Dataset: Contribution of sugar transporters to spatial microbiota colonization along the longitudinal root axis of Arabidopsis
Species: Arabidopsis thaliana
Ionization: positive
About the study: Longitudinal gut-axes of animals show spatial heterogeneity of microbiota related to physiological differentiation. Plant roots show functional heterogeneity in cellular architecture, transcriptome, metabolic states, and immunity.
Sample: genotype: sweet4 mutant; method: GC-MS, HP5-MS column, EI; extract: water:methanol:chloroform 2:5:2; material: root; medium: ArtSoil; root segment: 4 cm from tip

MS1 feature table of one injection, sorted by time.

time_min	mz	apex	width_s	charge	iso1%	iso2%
6.92	191.0	2.1e3	2	-	-	-
6.92	192.9	1.8e3	2	-	-	-
6.93	129.1	2.2e3	2	-	-	-
6.93	228.0	3.6e3	1	-	-	-
6.94	139.1	1.6e4	2	-	-	-
6.94	126.1	1.6e4	2	-	-	-
6.94	82.1	1.5e4	2	-	-	-
6.94	96.1	1.4e4	2	-	-	-
6.94	124.1	1.1e4	2	1	17	-
6.94	81.1	9.6e3	2	-	-	-
6.94	138.1	8.8e3	2	-	-	-
6.94	122.1	8.7e3	2	-	-	-
6.94	67.1	8.5e3	2	-	-	-
6.94	141.1	7.9e3	1	-	-	-
6.94	95.1	7.9e3	2	-	-	-
6.94	123.1	7.4e3	2	-	-	-
6.94	94.0	7.0e3	2	-	-	-
6.94	80.0	6.9e3	2	-	-	-
6.94	112.0	5.2e3	2	-	-	-
6.94	111.1	4.5e3	2	-	-	-
6.94	108.0	4.4e3	2	-	-	-
6.94	93.0	4.4e3	2	-	-	-
6.94	101.0	3.7e3	2	-	-	-
6.94	140.1	3.6e3	2	-	-	-
6.94	105.0	3.6e3	2	-	-	-
6.94	65.0	2.4e3	2	-	-	-
6.95	121.0	3.0e3	2	-	-	-
6.97	168.0	1.8e3	2	-	-	-
6.97	182.0	2.3e3	2	-	-	-
6.98	113.0	7.7e3	2	-	-	-
6.98	251.1	1.2e4	2	1	23	10
6.99	128.0	1.9e3	3	-	-	-
6.99	143.0	5.7e3	2	-	-	-
6.99	109.0	4.5e3	2	-	-	-
6.99	114.0	4.0e3	2	-	-	-
6.99	99.0	3.0e3	2	-	-	-
6.99	195.0	2.8e3	2	-	-	-
6.99	161.0	2.5e3	2	-	-	-
6.99	120.0	2.5e3	2	-	-	-
6.99	196.0	1.8e3	2	-	-	-
6.99	210.1	9.6e3	2	-	-	-
6.99	171.0	9.0e3	2	1	13	-
6.99	68.1	7.2e3	2	-	-	-
6.99	212.1	6.0e3	2	-	-	-
6.99	220.0	3.9e3	2	-	-	-
6.99	156.0	3.3e3	2	-	-	-
6.99	144.0	1.7e3	2	-	-	-
7.00	102.0	2.3e3	3	-	-	-
7.00	190.1	5.4e3	1	-	-	-
7.00	219.0	3.0e3	1	-	-	-
7.00	175.0	2.3e3	2	-	-	-
7.01	145.0	3.5e3	1	-	-	-
7.01	173.0	3.6e3	2	1	18	-
7.03	169.0	3.9e3	1	-	-	-
7.03	94.9	2.1e3	2	-	-	-
7.04	125.0	5.8e3	1	-	-	-
7.04	225.0	3.1e3	1	-	-	-
7.04	221.0	2.2e3	2	-	-	-
7.04	205.0	1.8e3	2	-	-	-
7.07	151.1	2.2e3	2	-	-	-
7.07	150.0	6.7e3	2	-	-	-
7.07	122.0	2.1e3	1	-	-	-
7.12	84.0	3.5e3	2	-	-	-
7.12	128.0	2.5e3	2	-	-	-
7.13	188.0	1.7e4	1	-	-	-
7.13	158.0	1.7e4	1	-	-	-
7.13	85.1	1.1e4	2	-	-	-
7.13	151.0	9.0e3	2	-	-	-
7.13	114.0	8.9e3	2	-	-	-
7.13	113.0	8.4e3	2	-	-	-
7.13	143.0	6.7e3	2	-	-	-
7.13	137.0	2.3e3	2	-	-	-
7.13	99.1	1.1e4	2	-	-	-
7.13	189.1	7.9e3	2	-	-	-
7.13	129.0	5.6e3	2	-	-	-
7.14	177.0	5.1e3	2	1	23	-
7.16	81.0	5.3e3	2	-	-	-
7.16	111.0	3.9e3	2	-	-	-
7.16	250.9	1.9e3	1	1	26	-
7.16	142.1	1.4e4	2	-	-	-
7.16	98.0	3.4e3	2	-	-	-
7.16	112.0	2.6e3	2	-	-	-
7.17	113.1	7.1e3	2	-	-	-
7.20	160.0	2.1e3	2	-	-	-
7.21	71.1	1.6e4	2	-	-	-
7.21	101.0	6.6e3	2	-	-	-
7.21	129.0	4.7e3	2	-	-	-
7.21	116.0	3.6e3	2	-	-	-
7.21	173.0	3.2e3	1	-	-	-
7.21	111.0	3.5e3	2	-	-	-
7.27	188.1	8.1e3	1	1	21	-
7.27	146.1	7.0e3	2	-	-	-
7.27	170.1	5.0e3	1	-	-	-
7.27	171.0	2.9e3	1	-	-	-
7.27	129.0	2.8e3	2	-	-	-
7.27	103.9	1.9e3	3	-	-	-
7.27	142.0	1.7e3	2	-	-	-
7.28	165.0	2.4e3	2	1	22	-
7.28	355.0	5.4e3	1	1	36	26
7.28	267.0	4.5e3	2	1	28	22
7.29	152.0	4.2e3	2	-	-	-
7.29	140.0	1.9e3	1	-	-	-
7.32	71.1	1.0e4	2	-	-	-
7.32	99.1	3.0e3	2	-	-	-
7.33	85.1	8.4e3	2	-	-	-
7.33	191.0	2.1e3	2	-	-	-
7.37	201.1	2.1e3	2	-	-	-
7.39	187.1	1.4e4	1	1	15	7
7.39	117.0	8.9e3	1	-	-	-
7.40	129.0	3.5e3	3	-	-	-
7.40	128.1	1.6e4	1	-	-	-
7.42	266.9	3.3e3	1	1	26	20
7.42	355.0	3.0e3	1	-	-	-
7.44	216.1	9.1e3	2	-	-	-
7.44	114.0	4.1e3	2	-	-	-
7.44	217.0	2.6e3	1	-	-	-
7.44	179.0	2.6e3	2	-	-	-
7.44	231.0	1.9e3	1	-	-	-
7.44	188.1	9.1e3	1	1	22	14
7.45	146.1	3.5e3	1	-	-	-
7.45	101.9	1.7e3	2	-	-	-
7.46	178.0	1.8e3	2	-	-	-
7.46	165.0	7.9e3	2	1	16	-
7.46	195.0	3.1e3	1	1	17	-
7.47	106.0	4.5e3	2	-	-	-
7.50	89.0	3.1e3	2	-	-	-
7.51	172.0	3.7e3	2	-	-	-
7.51	173.0	1.8e3	1	-	-	-
7.52	189.0	3.2e3	2	-	-	-
7.52	142.0	2.4e3	2	-	-	-
7.52	74.0	1.0e4	2	-	-	-
7.52	146.1	9.4e3	2	-	-	-
7.52	103.0	6.5e3	3	-	-	-
7.52	188.1	6.1e3	2	-	-	-
7.52	170.1	5.4e3	2	-	-	-
7.52	191.0	3.9e3	2	-	-	-
7.52	250.9	3.3e3	1	1	26	-
7.52	285.0	2.3e3	1	1	11	-
7.52	205.0	2.2e3	1	-	-	-
7.52	171.0	1.9e3	2	-	-	-
7.52	207.0	1.4e4	1	1	22	16
7.52	265.0	1.4e4	1	1	30	26
7.52	249.0	8.8e3	1	1	29	-
7.52	192.9	2.2e3	2	1	15	-
7.52	353.0	1.8e3	1	1	31	-
7.52	187.1	5.2e3	1	-	-	-
7.54	117.0	5.2e3	4	-	-	-
7.55	97.1	4.5e3	2	-	-	-
7.55	109.1	3.2e3	2	-	-	-
7.55	68.1	3.1e3	2	-	-	-
7.55	124.1	1.9e3	1	-	-	-
7.56	137.0	2.6e3	2	1	16	16
7.56	82.0	2.1e3	2	-	-	-
7.56	120.9	1.8e3	2	-	-	-
7.56	133.0	1.7e4	2	-	-	-
7.56	211.0	1.5e4	1	1	14	9
7.56	256.1	1.2e4	1	1	20	12
7.56	135.0	8.3e3	2	-	-	-
7.56	195.0	7.7e3	1	1	21	14
7.56	98.0	6.9e3	2	-	-	-
7.56	89.0	4.4e3	2	-	-	-
7.56	119.0	3.0e3	2	-	-	-
7.56	181.0	2.3e3	1	1	17	-
7.56	225.0	2.1e3	1	-	-	-
7.56	166.9	1.7e3	2	-	-	-
7.56	210.0	1.7e3	1	-	-	-
7.59	166.0	2.0e3	2	-	-	-
7.60	151.0	2.9e3	2	-	-	-
7.64	241.0	3.0e3	2	-	-	-
7.64	187.0	2.1e3	2	-	-	-
7.67	88.0	2.8e3	2	-	-	-
7.67	86.0	1.2e4	1	-	-	-
7.67	218.1	1.0e4	1	1	19	11
7.67	104.1	7.7e3	1	-	-	-
7.67	117.0	6.8e3	2	-	-	-
7.67	80.5	5.4e3	1	-	-	-
7.68	103.0	1.5e4	2	-	-	-
7.68	146.1	1.0e4	2	-	-	-
7.68	191.1	8.9e3	2	1	22	11
7.68	119.1	8.4e3	2	1	15	10
7.68	100.0	6.8e3	2	-	-	-
7.68	116.0	5.1e3	1	-	-	-
7.68	101.0	4.8e3	2	-	-	-
7.68	171.0	4.7e3	1	-	-	-
7.68	162.1	3.7e3	1	-	-	-
7.68	105.0	3.7e3	2	-	-	-
7.68	115.0	3.4e3	2	-	-	-
7.68	61.0	3.0e3	2	-	-	-
7.68	204.0	2.6e3	1	-	-	-
7.68	189.0	2.6e3	1	-	-	-
7.68	190.1	1.7e3	1	-	-	-
7.68	227.0	2.8e3	1	1	24	-
7.69	253.0	1.0e4	1	1	20	11
7.69	225.0	3.9e3	1	1	15	-
7.69	237.0	2.5e3	2	1	22	21
7.72	216.0	4.9e3	2	1	22	-
7.72	188.0	4.6e3	1	1	20	-
7.72	172.0	2.2e3	1	-	-	-
7.72	231.0	1.8e3	1	1	22	-
7.72	114.1	1.8e3	3	-	-	-
7.73	128.0	2.8e3	2	-	-	-
7.73	67.0	2.7e3	3	-	-	-
7.73	112.1	1.4e4	1	-	-	-
7.73	83.1	8.4e3	2	-	-	-
7.73	141.1	7.4e3	2	-	-	-
7.73	97.1	4.7e3	2	-	-	-
7.73	140.1	3.1e3	2	-	-	-
7.73	82.0	2.5e3	2	-	-	-
7.73	68.1	2.5e3	2	-	-	-
7.74	113.1	1.6e4	1	-	-	-
7.74	126.1	1.0e4	2	-	-	-
7.77	89.0	2.9e3	2	-	-	-
7.79	201.0	2.4e3	2	1	16	-
7.81	112.1	1.0e4	2	-	-	-
7.81	82.0	2.4e3	2	-	-	-
7.81	181.0	6.8e3	2	1	12	-
7.83	139.0	3.3e3	2	-	-	-
7.84	233.0	2.2e3	1	1	23	-
7.86	84.0	2.9e3	2	-	-	-
7.86	85.1	9.4e3	2	-	-	-
7.86	89.0	2.2e3	2	-	-	-
7.89	98.1	4.1e3	2	-	-	-
7.89	113.1	3.9e3	2	-	-	-
7.89	99.1	3.6e3	2	-	-	-
7.89	71.1	1.4e4	2	-	-	-
7.89	112.1	3.9e3	2	-	-	-
7.90	102.0	2.2e3	2	-	-	-
7.90	141.1	2.1e3	2	-	-	-
7.91	95.0	2.6e3	3	-	-	-
7.92	63.0	3.6e3	2	-	-	-
7.92	61.0	2.4e3	2	-	-	-
7.92	285.1	1.1e4	1	1	20	9
7.92	118.0	6.4e3	2	-	-	-
7.92	91.0	5.7e3	2	-	-	-
7.92	116.0	5.4e3	2	-	-	-
7.92	108.0	4.6e3	2	-	-	-
7.92	142.9	4.6e3	2	-	-	-
7.92	88.0	2.9e3	2	-	-	-
7.92	195.0	2.6e3	2	1	15	-
7.92	198.0	2.4e3	1	-	-	-
7.92	200.0	2.3e3	2	-	-	-
7.92	232.0	2.0e3	2	-	-	-
7.92	121.0	1.8e3	1	-	-	-
7.93	117.0	1.1e4	2	-	-	-
7.93	215.1	9.2e3	2	1	20	11
7.93	132.0	6.6e3	2	-	-	-
7.93	83.1	3.8e3	2	-	-	-
7.96	369.1	6.6e3	1	1	36	29
7.96	265.0	2.1e3	1	-	-	-
7.98	156.0	7.0e3	3	-	-	-
7.98	71.1	1.4e4	2	-	-	-
7.98	140.1	2.5e3	2	-	-	-
7.99	85.1	1.1e4	2	-	-	-
7.99	70.1	7.4e3	2	-	-	-
7.99	141.1	4.4e3	1	-	-	-
7.99	99.1	4.0e3	1	-	-	-
7.99	84.0	2.7e3	2	-	-	-
7.99	112.1	2.5e3	2	-	-	-
7.99	100.1	1.6e4	2	-	-	-
7.99	128.1	5.5e3	2	-	-	-
7.99	246.1	5.5e3	2	1	25	9
7.99	129.0	3.6e3	2	-	-	-
7.99	86.0	3.5e3	2	-	-	-
7.99	114.0	2.2e3	2	-	-	-
7.99	103.0	5.2e3	2	-	-	-
7.99	101.0	3.4e3	2	-	-	-
7.99	142.1	3.2e3	2	-	-	-
8.03	169.0	1.1e4	2	-	-	-
8.03	170.0	2.6e3	1	-	-	-
8.03	193.0	5.5e3	2	1	21	8
8.04	87.0	2.6e3	3	-	-	-
8.04	133.0	1.1e4	2	-	-	-
8.04	105.0	6.6e3	2	-	-	-
8.08	169.0	8.3e3	2	1	17	-
8.09	227.1	3.2e3	2	1	23	11
8.10	211.0	6.2e3	1	1	24	12
8.10	255.0	2.0e3	2	-	-	-
8.11	159.1	3.9e3	1	-	-	-
8.12	111.0	2.0e3	2	-	-	-
8.15	180.0	4.3e3	1	1	12	-
8.15	379.0	2.8e3	1	1	21	-
8.16	249.0	4.2e3	1	-	-	-
8.16	207.0	8.8e3	1	1	24	13
8.16	265.0	7.4e3	1	1	31	26
8.16	251.0	1.9e3	1	1	26	-
8.18	204.1	4.8e3	2	-	-	-
8.18	66.9	2.4e3	6	-	-	-
8.18	87.9	2.0e3	2	-	-	-
8.18	146.1	1.2e4	2	-	-	-
8.18	191.1	7.4e3	2	1	12	-
8.18	87.0	6.9e3	2	-	-	-
8.18	132.0	6.3e3	2	-	-	-
8.18	157.0	2.8e3	2	-	-	-
8.18	150.0	2.5e3	3	-	-	-
8.19	74.1	1.1e4	2	-	-	-
8.19	100.0	7.9e3	2	-	-	-
8.19	186.0	6.2e3	2	1	23	17
8.19	155.0	3.0e3	2	-	-	-
8.19	114.0	2.9e3	2	-	-	-
8.19	101.0	2.7e3	2	-	-	-
8.19	174.1	1.3e4	2	-	-	-
8.19	86.0	3.0e3	2	-	-	-
8.21	96.0	2.4e3	2	-	-	-
8.21	209.0	1.9e3	1	1	25	20
8.25	144.0	2.2e3	2	-	-	-
8.26	248.0	3.2e3	2	1	25	13
8.27	191.1	6.9e3	2	1	19	-
8.27	88.0	3.6e3	1	-	-	-
8.27	145.0	3.6e3	2	-	-	-
8.27	61.0	2.4e3	2	-	-	-
8.27	66.9	2.2e3	7	-	-	-
8.28	103.0	1.1e4	1	-	-	-
8.28	180.1	9.0e3	2	-	-	-
8.28	101.0	7.6e3	1	-	-	-
8.28	106.0	5.9e3	2	-	-	-
8.28	89.0	3.7e3	2	-	-	-
8.28	95.0	2.6e3	2	-	-	-
8.28	100.0	5.3e3	4	-	-	-
8.28	205.1	2.3e3	1	1	21	-
8.32	98.1	2.4e3	4	-	-	-
8.32	194.0	4.6e3	1	-	-	-
8.32	228.0	1.8e3	1	-	-	-
8.33	336.0	1.0e4	2	1	23	10
8.33	241.0	4.9e3	1	-	-	-
8.33	211.0	3.4e3	1	1	12	16
8.33	242.0	3.2e3	1	-	-	-
8.33	227.0	2.9e3	1	-	-	-
8.33	225.0	1.7e3	2	-	-	-
8.35	113.1	4.4e3	2	-	-	-
8.36	155.1	2.7e3	3	-	-	-
8.36	112.1	1.9e3	2	-	-	-
8.36	144.1	2.5e3	1	-	-	-
8.37	217.0	2.5e3	2	-	-	-
8.39	140.0	2.4e3	2	-	-	-
8.42	65.0	1.7e4	2	-	-	-
8.42	80.1	1.3e4	2	-	-	-
8.42	119.1	1.1e4	2	1	14	-
8.42	105.0	1.1e4	2	-	-	-
8.42	129.0	6.5e3	2	-	-	-
8.42	160.1	3.2e3	1	-	-	-
8.42	66.0	1.6e4	2	-	-	-
8.42	115.0	1.4e4	2	-	-	-
8.42	128.0	8.4e3	2	-	-	-
8.42	159.1	8.1e3	3	-	-	-
8.42	64.1	8.1e3	2	-	-	-
8.42	145.1	5.6e3	2	-	-	-
8.42	143.0	2.4e3	4	-	-	-
8.43	104.0	3.1e3	3	-	-	-
8.43	89.0	2.1e3	4	-	-	-
8.44	144.0	1.1e4	2	-	-	-
8.44	80.5	5.1e3	1	-	-	-
8.44	158.0	1.8e3	2	-	-	-
8.44	103.0	1.2e4	2	-	-	-
8.44	146.1	9.0e3	2	-	-	-
8.44	74.1	7.1e3	3	-	-	-
8.44	234.1	6.1e3	1	1	21	10
8.44	100.0	6.0e3	2	-	-	-
8.44	113.1	4.7e3	2	-	-	-
8.44	118.0	4.5e3	4	-	-	-
8.44	188.0	2.5e3	1	-	-	-
8.44	102.0	2.3e3	3	-	-	-
8.44	101.0	2.1e3	3	-	-	-
8.45	219.1	6.9e3	1	1	24	16
8.45	88.0	1.9e3	3	-	-	-
8.45	112.0	1.9e3	2	-	-	-
8.45	61.0	2.7e3	3	-	-	-
8.45	140.1	1.9e3	2	-	-	-
8.45	99.1	7.8e3	2	-	-	-
8.45	70.1	5.9e3	2	-	-	-
8.45	155.1	4.1e3	2	-	-	-
8.45	97.0	3.3e3	2	-	-	-
8.46	84.1	7.0e3	2	-	-	-
8.46	141.1	5.6e3	2	-	-	-
8.46	83.1	2.8e3	2	-	-	-
8.46	66.9	2.7e3	2	-	-	-
8.46	157.0	1.7e3	2	-	-	-
8.48	228.0	5.2e3	1	-	-	-
8.49	98.0	3.2e3	4	-	-	-
8.49	125.0	2.6e3	2	-	-	-
8.50	211.1	2.6e3	2	1	20	-
8.50	171.1	4.0e3	1	-	-	-
8.52	186.1	2.5e3	2	1	21	-
8.57	88.0	1.9e3	2	-	-	-
8.57	133.0	1.1e4	2	-	-	-
8.57	262.1	7.4e3	1	1	31	14
8.57	114.1	4.1e3	1	-	-	-
8.57	172.0	3.2e3	2	-	-	-
8.57	188.0	2.4e3	2	-	-	-
8.57	144.0	2.0e3	2	-	-	-
8.57	87.0	3.4e3	2	-	-	-
8.57	89.0	2.1e3	2	-	-	-
8.58	259.0	5.2e3	1	1	20	-
8.58	128.0	3.0e3	2	-	-	-
8.58	189.0	2.1e3	2	-	-	-
8.58	179.9	2.7e3	1	-	-	-
8.61	240.0	1.7e3	2	1	24	21
8.61	201.1	1.7e3	1	-	-	-
8.62	102.0	7.5e3	2	-	-	-
8.62	233.1	1.9e3	1	-	-	-
8.62	232.1	6.2e3	2	-	-	-
